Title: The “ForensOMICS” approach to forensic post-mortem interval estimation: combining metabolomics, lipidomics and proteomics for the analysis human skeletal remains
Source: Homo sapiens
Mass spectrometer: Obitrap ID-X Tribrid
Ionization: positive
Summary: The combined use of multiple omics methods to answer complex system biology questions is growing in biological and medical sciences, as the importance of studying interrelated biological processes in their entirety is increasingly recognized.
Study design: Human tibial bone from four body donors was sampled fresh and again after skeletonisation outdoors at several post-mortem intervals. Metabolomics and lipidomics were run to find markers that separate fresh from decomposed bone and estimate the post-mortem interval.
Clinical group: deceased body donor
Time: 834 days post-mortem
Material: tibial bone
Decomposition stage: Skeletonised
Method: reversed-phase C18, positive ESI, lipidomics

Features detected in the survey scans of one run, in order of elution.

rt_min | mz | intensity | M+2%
6.11 | 491.8765 | 4.1e5 | -
6.11 | 541.4505 | 3.7e5 | -
6.11 | 480.4266 | 3.7e5 | -
6.11 | 497.4250 | 3.7e5 | -
6.11 | 536.5043 | 3.5e5 | -
6.11 | 436.4003 | 3.5e5 | -
6.11 | 637.1149 | 3.4e5 | -
6.11 | 1039.8555 | 3.3e5 | -
6.11 | 965.7183 | 3.3e5 | -
6.11 | 665.7971 | 3.3e5 | -
6.11 | 368.3320 | 3.2e5 | -
6.11 | 924.6418 | 3.1e5 | -
6.11 | 673.5292 | 3.1e5 | -
6.11 | 510.0338 | 3.1e5 | -
6.11 | 627.4369 | 2.9e5 | -
6.11 | 379.3621 | 2.8e5 | -
6.11 | 695.5115 | 2.6e5 | -
6.11 | 651.4841 | 2.5e5 | -
6.11 | 423.3883 | 2.5e5 | -
6.11 | 704.5429 | 2.4e5 | -
6.11 | 631.4495 | 2.3e5 | -
6.12 | 814.5761 | 8.9e5 | -
6.12 | 564.5352 | 5.9e5 | -
6.12 | 949.7230 | 5.4e5 | -
6.12 | 878.6404 | 5.1e5 | -
6.12 | 1125.8279 | 4.7e5 | -
6.12 | 717.5211 | 4.5e5 | -
6.12 | 534.3879 | 4.1e5 | -
6.12 | 761.5471 | 3.7e5 | -
6.12 | 702.6247 | 3.6e5 | -
6.12 | 1038.8515 | 3.1e5 | -
6.12 | 909.6221 | 2.3e5 | -
6.12 | 624.5562 | 2.3e5 | -
6.12 | 866.5992 | 2.2e5 | -
6.14 | 395.3317 | 2.9e5 | -
6.15 | 843.5831 | 5.6e5 | -
6.15 | 571.4842 | 2.8e5 | -
6.16 | 607.7642 | 3.6e5 | -
6.17 | 666.4673 | 2.4e5 | -
6.18 | 586.4947 | 5.1e5 | -
6.18 | 690.9970 | 2.5e5 | -
6.19 | 924.2700 | 6.7e5 | 52
6.19 | 554.3932 | 3.2e5 | -
6.19 | 1053.7697 | 3.0e5 | -
6.19 | 717.5558 | 2.6e5 | -
6.21 | 718.5834 | 6.4e5 | -
6.21 | 597.7510 | 3.5e5 | -
6.21 | 612.4273 | 3.5e5 | -
6.21 | 952.3008 | 3.1e5 | 94
6.22 | 463.3437 | 2.3e5 | -
6.22 | 674.5016 | 2.3e5 | -
6.25 | 605.5115 | 6.9e5 | -
6.25 | 1171.0308 | 5.7e5 | -
6.25 | 565.5191 | 4.8e5 | -
6.25 | 704.5788 | 4.5e5 | -
6.25 | 598.5407 | 4.4e5 | -
6.25 | 695.4813 | 2.3e5 | -
6.26 | 592.5525 | 2.2e5 | -
6.27 | 610.4916 | 3.4e5 | -
6.28 | 556.5814 | 2.4e5 | -
6.29 | 783.5974 | 7.4e5 | -
6.29 | 834.7038 | 5.5e5 | -
6.29 | 644.5982 | 4.4e5 | -
6.29 | 705.5141 | 2.3e5 | -
6.30 | 752.6261 | 1.1e6 | -
6.30 | 735.5999 | 8.8e5 | 14
6.30 | 368.3898 | 3.6e5 | -
6.30 | 597.7515 | 4.3e5 | -
6.30 | 447.3840 | 3.0e5 | -
6.34 | 728.5664 | 4.6e5 | 25
6.35 | 612.7611 | 3.4e5 | -
6.35 | 525.0433 | 2.8e5 | -
6.37 | 862.6238 | 1.1e6 | 43
6.37 | 383.3320 | 9.7e5 | -
6.37 | 703.5424 | 9.4e5 | -
6.37 | 782.6142 | 8.2e5 | -
6.37 | 1140.8179 | 7.2e5 | -
6.37 | 920.6875 | 7.1e5 | -
6.37 | 964.7139 | 6.5e5 | -
6.37 | 554.4630 | 5.9e5 | -
6.37 | 760.5413 | 5.5e5 | -
6.37 | 782.6624 | 5.1e5 | -
6.37 | 753.5979 | 4.6e5 | -
6.37 | 587.4789 | 4.4e5 | -
6.37 | 713.0099 | 4.2e5 | -
6.37 | 453.3990 | 4.2e5 | -
6.37 | 531.3869 | 3.9e5 | -
6.37 | 759.5387 | 3.8e5 | -
6.37 | 619.4395 | 3.8e5 | -
6.37 | 656.5305 | 3.5e5 | -
6.37 | 487.3617 | 3.5e5 | -
6.37 | 833.6396 | 3.4e5 | -
6.37 | 511.4405 | 3.4e5 | -
6.37 | 575.4131 | 3.2e5 | -
6.37 | 642.5162 | 3.2e5 | -
6.37 | 655.5261 | 3.2e5 | -
6.37 | 443.3371 | 3.0e5 | -
6.37 | 598.4893 | 2.7e5 | -
6.37 | 586.4512 | 2.7e5 | -
6.37 | 797.6612 | 2.4e5 | -
